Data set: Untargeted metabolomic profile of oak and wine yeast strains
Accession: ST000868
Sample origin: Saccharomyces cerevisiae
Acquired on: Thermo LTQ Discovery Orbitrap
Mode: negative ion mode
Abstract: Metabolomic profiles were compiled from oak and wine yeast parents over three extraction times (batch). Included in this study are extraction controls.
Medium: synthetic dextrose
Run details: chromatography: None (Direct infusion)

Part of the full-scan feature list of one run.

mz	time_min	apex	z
93.035	0.22	3.4e4	-
656.779	0.23	3.0e5	-
656.808	0.23	2.4e5	-
656.851	0.23	1.1e5	-
164.150	0.23	8.1e4	-
164.200	0.23	6.5e4	-
514.325	0.23	2.7e4	-
656.602	0.24	4.0e5	-
656.517	0.24	3.5e5	-
656.677	0.24	1.9e5	-
326.560	0.24	1.4e5	-
141.090	0.24	9.2e4	-
72.955	0.24	8.8e4	-
72.946	0.24	6.9e4	-
164.179	0.24	4.5e4	-
164.092	0.25	9.6e4	-
656.722	0.25	9.6e4	-
164.158	0.25	7.9e4	-
656.063	0.26	2.3e5	-
655.986	0.26	2.2e5	3
164.054	0.26	1.3e5	-
164.050	0.26	7.6e4	-
163.983	0.26	6.1e4	-
72.922	0.26	6.0e4	-
72.907	0.26	5.8e4	-
656.337	0.26	5.0e5	-
656.202	0.26	2.3e5	-
164.074	0.26	9.7e4	-
164.005	0.26	5.1e4	-
143.033	0.26	2.8e4	-
164.115	0.27	8.7e4	-
72.936	0.27	8.2e4	-
222.106	0.27	2.8e4	-
87.309	0.27	2.8e4	-
656.095	0.28	4.3e5	-
656.013	0.28	2.6e5	-
655.763	0.28	1.1e5	-
164.027	0.28	6.9e4	-
164.021	0.28	6.6e4	-
164.011	0.28	6.4e4	-
163.991	0.28	6.2e4	-
72.888	0.28	6.0e4	-
72.891	0.28	5.7e4	-
72.883	0.28	5.6e4	-
72.901	0.28	5.5e4	-
655.521	0.28	3.7e4	-
655.902	0.29	3.7e5	-
655.802	0.29	1.9e5	-
655.684	0.29	8.2e4	-
163.961	0.29	6.7e4	-
163.971	0.29	6.2e4	-
99.043	0.29	4.3e4	-
72.874	0.29	3.9e4	-
72.880	0.29	3.9e4	-
71.014	0.29	2.7e4	-
72.855	0.29	2.5e4	-
164.044	0.30	1.0e5	-
188.939	0.30	3.3e4	-
72.905	0.30	4.3e4	-
656.542	0.31	2.4e5	-
164.079	0.31	8.4e4	-
164.057	0.31	6.9e4	-
164.040	0.31	6.1e4	-
164.017	0.31	6.0e4	-
72.902	0.31	5.0e4	-
656.277	0.32	4.2e5	-
164.075	0.32	1.0e5	-
164.069	0.32	7.6e4	-
72.942	0.32	6.1e4	-
326.568	0.32	4.1e4	-
72.890	0.32	3.7e4	-
679.520	0.33	6.0e4	-
656.177	0.34	3.2e5	-
326.606	0.34	2.0e5	-
655.929	0.34	9.0e4	-
326.618	0.34	8.0e4	-
72.897	0.34	7.4e4	-
72.918	0.34	7.1e4	-
655.859	0.34	5.4e4	-
81.650	0.34	2.8e4	-
656.607	0.35	3.2e5	-
656.664	0.35	2.8e5	-
656.834	0.35	2.1e5	-
72.960	0.35	6.5e4	-
326.643	0.35	3.6e4	-
656.715	0.35	2.7e5	-
164.096	0.35	9.1e4	-
195.674	0.35	4.3e4	-
72.973	0.35	3.4e4	-
326.590	0.36	2.1e5	-
164.062	0.36	8.5e4	-
655.915	0.36	8.0e4	-
72.954	0.36	6.5e4	-
655.511	0.36	4.0e4	-
656.569	0.38	3.5e5	-
326.580	0.38	2.1e5	-
164.207	0.38	6.5e4	-
164.233	0.38	3.5e4	-
657.035	0.39	2.1e5	-
72.983	0.39	6.5e4	-
656.334	0.39	3.1e5	-
164.111	0.39	8.5e4	-
699.711	0.40	3.6e4	-
656.586	0.41	5.6e5	-
326.595	0.41	2.2e5	-
164.087	0.41	9.0e4	-
72.960	0.41	7.7e4	-
656.981	0.42	2.1e5	-
326.586	0.42	1.9e5	-
164.157	0.42	9.4e4	-
72.961	0.42	8.7e4	-
164.177	0.42	8.1e4	-
164.186	0.42	7.5e4	-
164.166	0.42	5.6e4	-
785.775	0.42	4.7e4	-
164.140	0.43	8.0e4	-
419.519	0.43	3.9e4	-
656.767	0.43	4.7e5	-
164.193	0.43	1.1e5	-
657.112	0.43	8.0e4	-
157.124	0.43	4.1e4	-
115.077	0.43	3.0e4	-
326.612	0.44	1.9e5	-
656.013	0.44	7.4e4	-
657.039	0.45	3.1e5	-
657.008	0.45	2.1e5	-
657.209	0.45	1.8e5	-
657.142	0.45	9.9e4	-
72.985	0.45	6.8e4	-
164.269	0.45	5.8e4	-
72.994	0.45	5.1e4	-
73.000	0.45	3.7e4	-
72.970	0.46	6.5e4	-
164.251	0.46	4.6e4	-
73.010	0.46	3.8e4	-
164.113	0.47	8.2e4	-
164.123	0.47	8.0e4	-
164.077	0.47	7.6e4	-
656.510	0.47	4.1e5	-
656.659	0.47	2.8e5	-
72.978	0.47	5.6e4	-
326.645	0.48	9.4e4	-
326.633	0.48	6.7e4	-
326.659	0.48	3.2e4	-
164.214	0.49	7.0e4	-
164.219	0.49	6.2e4	-
72.957	0.49	5.5e4	-
195.689	0.49	5.2e4	-
95.014	0.49	4.1e4	-
656.273	0.50	2.8e5	3
656.320	0.50	2.4e5	-
164.097	0.50	1.0e5	-
655.938	0.50	7.6e4	-
164.082	0.50	7.5e4	-
72.961	0.50	6.3e4	-
164.052	0.50	5.7e4	-
72.913	0.50	4.5e4	-
337.205	0.50	3.9e4	-
356.994	0.50	3.0e4	-
81.651	0.50	2.5e4	-
72.918	0.50	2.4e4	-
656.093	0.51	1.2e5	-
164.089	0.51	6.4e4	-
164.153	0.51	8.7e4	-
326.567	0.51	6.6e4	-
164.150	0.51	6.6e4	-
656.523	0.52	4.7e5	-
656.421	0.52	4.2e5	-
656.136	0.52	1.7e5	-
655.992	0.52	9.4e4	-
656.226	0.53	8.5e4	-
656.807	0.54	3.7e5	-
164.209	0.54	1.1e5	-
72.978	0.54	6.3e4	-
656.890	0.55	3.2e5	-
326.624	0.55	2.0e5	-
164.173	0.55	9.6e4	-
164.233	0.55	7.6e4	-
72.982	0.55	6.9e4	-
72.985	0.55	6.3e4	-
73.003	0.55	5.7e4	-
656.117	0.55	5.1e4	-
164.246	0.55	4.8e4	-
164.238	0.55	4.8e4	-
72.994	0.55	3.9e4	-
119.108	0.55	2.5e4	-
656.903	0.55	2.7e5	3
72.968	0.55	6.1e4	-
72.990	0.55	5.2e4	-
73.008	0.55	3.0e4	-
99.043	0.55	2.5e4	-
656.717	0.56	4.0e5	-
164.135	0.56	1.0e5	-
164.181	0.56	8.1e4	-
485.901	0.56	5.0e4	-
72.963	0.56	5.0e4	-
656.833	0.57	3.9e5	-
657.096	0.57	3.1e5	-
657.200	0.57	2.1e5	-
164.223	0.57	8.1e4	-
657.495	0.57	5.6e4	-
73.001	0.57	5.0e4	-
72.997	0.57	4.4e4	-
656.776	0.58	4.0e5	-
164.203	0.58	1.2e5	-
164.189	0.58	8.7e4	-
72.980	0.58	5.9e4	-
72.988	0.58	5.0e4	-
72.984	0.58	4.7e4	-
72.991	0.58	4.5e4	-
164.169	0.59	1.0e5	-
164.226	0.59	7.3e4	-
72.974	0.59	7.3e4	-
72.956	0.59	5.7e4	-
164.251	0.59	5.3e4	-
115.077	0.59	3.8e4	-
201.134	0.59	2.8e4	-
222.106	0.59	2.6e4	-
656.571	0.60	3.5e5	-
164.185	0.60	9.1e4	-
656.673	0.61	4.3e5	-
656.592	0.61	4.2e5	-
656.546	0.61	2.6e5	-
164.160	0.61	1.0e5	-
72.971	0.61	7.0e4	-
164.191	0.61	6.5e4	-
655.959	0.62	1.8e5	-
164.078	0.62	9.5e4	-
72.943	0.62	4.8e4	-
172.098	0.62	3.4e4	-
164.122	0.63	8.6e4	-
164.108	0.63	8.0e4	-
381.232	0.63	3.4e4	-
656.287	0.64	4.8e5	-
164.065	0.64	1.1e5	-
72.920	0.64	6.9e4	-
656.526	0.64	4.2e5	-
656.427	0.64	3.8e5	-
656.689	0.64	2.3e5	-
164.147	0.64	7.8e4	-
164.097	0.64	6.9e4	-
656.459	0.65	3.8e5	-
656.375	0.65	2.6e5	-
104.044	0.65	3.4e4	-
164.037	0.66	6.7e4	-
656.159	0.67	3.9e5	2
326.581	0.67	2.1e5	-
164.092	0.67	7.5e4	-
656.107	0.68	3.7e5	-
656.181	0.68	2.5e5	-
195.688	0.68	5.4e4	-
655.856	0.68	2.8e5	-
655.786	0.68	2.3e5	-
164.003	0.68	8.3e4	-
163.986	0.68	7.2e4	-
163.982	0.68	6.0e4	-
163.954	0.68	4.9e4	-
163.945	0.68	4.8e4	-
72.871	0.68	4.7e4	-
72.888	0.68	4.3e4	-
72.869	0.68	4.2e4	-
655.925	0.69	2.3e5	-
163.960	0.69	8.0e4	-
163.935	0.69	7.7e4	-
163.975	0.69	7.6e4	-
72.882	0.69	7.0e4	-
72.866	0.69	6.1e4	-
72.857	0.69	3.1e4	-
655.994	0.70	3.9e5	-
164.018	0.71	1.0e5	-
